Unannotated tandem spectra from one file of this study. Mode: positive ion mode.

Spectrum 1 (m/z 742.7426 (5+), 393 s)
262.9978[51] 332.6283[58] 510.7702[114] 528.7796[548] 546.7889[999] 566.9923[73] 644.7683[264] 673.7542[65] 1454.6447[76] 2100.3884[105] 2195.8811[82].

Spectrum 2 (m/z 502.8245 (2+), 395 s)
73.3611[23] 74.1894[27] 74.4738[27] 75.1492[26] 79.0926[28] 80.7367[24] 88.1123[123] 91.3736[59] 103.1569[26] 129.8832[25] 134.5589[28] 164.9304[269] 262.9070[41] 266.8787[175] 284.8891[551] 306.8696[122] 368.8260[160] 386.8369[999] 404.8472[685] 475.8118[39] 664.2496[31] 794.1489[36].

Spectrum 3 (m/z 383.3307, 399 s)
65.9359[13] 117.0497[16] 142.9481[106] 164.9300[999] 175.9861[15] 177.1277[19] 244.8966[57] 247.2424[67] 262.9077[106] 266.8784[471] 268.1046[16] 284.8887[604] 303.7473[15] 365.3200[31] 383.3307[789].

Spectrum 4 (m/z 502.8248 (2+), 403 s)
88.1122[126] 164.9301[220] 226.2476[31] 250.8698[32] 266.8789[156] 284.8887[599] 306.8717[72] 350.2792[30] 368.8254[238] 386.8373[999] 404.8477[597] 435.0388[33] 744.6937[34].

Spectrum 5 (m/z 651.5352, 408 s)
55.9345[110] 73.0611[110] 84.1000[125] 84.9264[140] 95.0857[171] 126.9999[127] 138.8956[138] 176.1875[152] 651.5320[999].

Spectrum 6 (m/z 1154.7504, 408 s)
85.0093[96] 198.0032[105] 213.0079[115] 221.1172[245] 252.8447[103] 415.1744[221] 432.7502[118] 438.2574[113] 546.2339[126] 546.7386[119] 563.2197[189] 579.2206[999] 635.2850[432] 691.3458[558] 727.2637[108] 745.2819[753] 747.4003[195] 791.5911[135].

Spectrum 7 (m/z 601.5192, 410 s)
81.0699[208] 89.0595[262] 95.0855[352] 99.1023[204] 149.9568[210] 404.8434[314] 493.9276[228] 578.4747[207] 601.5142[999].

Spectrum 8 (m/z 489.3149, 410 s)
181.8237[21] 183.8468[20] 471.3023[38] 489.3154[999].

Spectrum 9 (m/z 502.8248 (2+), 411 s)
88.1121[219] 148.3011[31] 153.0722[32] 164.9298[257] 184.5896[31] 198.1515[32] 266.8779[266] 279.9808[31] 284.8884[590] 306.8703[145] 318.4530[32] 333.0815[35] 368.8263[246] 386.8369[999] 404.8473[852].

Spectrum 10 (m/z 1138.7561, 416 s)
219.1740[100] 563.2305[999] 619.2883[568] 675.3532[565] 675.4557[79] 729.2864[397] 731.4164[637] 765.9525[70] 785.3500[112] 787.4743[118] 840.8069[66] 843.5491[217].

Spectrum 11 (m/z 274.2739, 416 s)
134.0024[10] 194.1851[11] 246.3135[11] 274.2740[999].

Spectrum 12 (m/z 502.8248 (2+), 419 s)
82.2602[27] 84.8950[22] 88.1121[165] 91.3742[75] 117.5953[23] 130.4337[26] 158.7248[26] 164.9299[220] 211.2607[25] 237.3565[27] 266.8784[173] 284.8890[577] 306.8712[105] 368.8260[161] 382.8618[26] 386.8368[999] 404.8474[700] 507.8567[29] 512.1917[30] 779.1988[28].

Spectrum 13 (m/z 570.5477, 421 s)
51.9652[63] 81.0697[88] 111.1164[77] 208.2134[80] 211.9615[79] 225.2214[108] 280.2996[79] 344.7816[76] 570.5463[999].

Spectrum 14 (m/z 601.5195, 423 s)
67.0545[218] 68.9132[132] 81.0700[146] 89.0596[181] 133.0864[247] 386.8352[163] 404.8507[142] 601.5208[999].

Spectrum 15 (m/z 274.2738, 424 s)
253.9153[11] 274.2739[999].

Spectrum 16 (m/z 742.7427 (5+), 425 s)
273.6992[52] 401.8702[54] 419.5388[46] 427.4484[52] 510.7693[83] 528.7794[494] 546.2852[60] 546.7874[999] 551.3492[53] 558.0114[63] 561.0524[50] 608.7502[63] 626.7491[65] 644.7722[105] 717.6774[63] 974.7069[59] 1100.4053[67] 2236.3850[91].

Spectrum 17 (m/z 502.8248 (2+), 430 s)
88.1123[128] 104.3743[26] 125.1713[27] 130.0395[28] 164.9303[264] 170.7430[30] 255.4589[32] 266.8786[168] 284.8894[656] 288.8624[32] 306.8696[116] 350.1936[26] 368.8267[214] 386.8369[999] 404.8474[609].

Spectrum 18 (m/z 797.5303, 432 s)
59.0494[64] 102.8744[37] 120.9659[293] 187.1868[44] 191.1501[46] 243.0315[47] 339.2894[538] 339.6691[51] 340.3193[48] 361.2722[70] 459.2488[999] 571.5709[41] 688.7433[44] 793.6448[46].

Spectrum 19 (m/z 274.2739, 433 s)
99.5115[10] 256.2654[9] 274.2739[999].

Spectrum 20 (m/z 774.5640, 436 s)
59.0497[14] 184.0734[999] 327.2188[20] 589.5188[23].

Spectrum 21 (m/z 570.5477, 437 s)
57.0702[71] 69.0700[51] 71.0858[118] 81.0702[51] 83.0857[88] 88.1119[66] 89.0598[64] 90.8727[56] 95.0855[97] 109.1006[79] 115.0973[50] 141.0172[56] 208.0171[56] 225.2221[90] 272.2977[104] 286.7893[56] 326.2903[56] 570.5488[999].

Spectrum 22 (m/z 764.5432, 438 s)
56.0629[16] 59.0494[25] 102.1279[28] 104.9124[20] 154.0642[23] 184.0735[84] 195.0030[999] 206.9033[20] 287.7252[23] 570.5445[141] 592.5233[51] 684.5839[25] 764.5410[94].

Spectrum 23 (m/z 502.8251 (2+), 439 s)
72.6245[23] 82.5700[22] 84.9004[25] 88.1121[135] 104.0563[23] 148.8439[26] 154.9487[25] 156.6548[25] 156.9899[27] 164.9298[137] 266.8789[156] 284.8893[494] 288.8601[36] 306.8711[139] 368.8255[228] 386.8373[999] 404.8478[626] 550.0827[32] 551.4591[30] 642.7079[25] 924.0845[30].

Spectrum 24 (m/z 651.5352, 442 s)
52.0168[163] 54.9111[148] 57.0425[134] 57.0702[203] 64.0039[169] 95.0854[359] 122.8437[180] 180.0532[177] 201.2475[185] 651.5317[999].

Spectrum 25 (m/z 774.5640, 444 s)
86.0966[11] 104.1069[93] 142.8763[12] 184.0734[999] 273.2325[12] 312.3694[14] 337.3729[12] 339.2897[18] 394.8342[11] 483.5041[12] 496.3357[72] 522.3550[143] 589.5175[78] 631.9246[11] 774.5609[119].

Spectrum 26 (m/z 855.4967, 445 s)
79.0987[68] 89.0392[64] 131.9546[81] 286.9900[999] 377.0317[71] 443.9701[80] 452.9460[89] 456.8364[84] 602.8671[76] 753.2691[76] 855.4967[523].

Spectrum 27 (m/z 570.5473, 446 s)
71.0861[95] 81.0700[85] 93.1137[79] 95.0857[112] 123.1168[86] 272.2955[94] 289.0595[72] 330.3241[80] 430.3963[83] 470.4729[91] 539.4419[81] 570.5463[999].

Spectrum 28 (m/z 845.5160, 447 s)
79.0567[46] 86.0965[70] 138.0874[43] 222.2733[51] 251.8416[48] 542.4894[509] 610.8159[57] 666.4843[999] 725.5585[648].

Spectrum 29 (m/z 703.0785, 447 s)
86.0964[19] 184.0734[999].

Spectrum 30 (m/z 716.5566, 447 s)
59.0494[17] 184.0735[999] 203.2295[16] 399.9755[19].

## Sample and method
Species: Homo sapiens
Instrument: Thermo Q Exactive Orbitrap
Material: prostate cancer cells
Extract: butanol-methanol 1:1
Genotype: wild type control
Strain: 22Rv1
This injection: chromatography: Reversed phase; Acquity CSH C18 (100 x 2.1mm, 1.7um); condition: 22rv1_CTL
Dataset: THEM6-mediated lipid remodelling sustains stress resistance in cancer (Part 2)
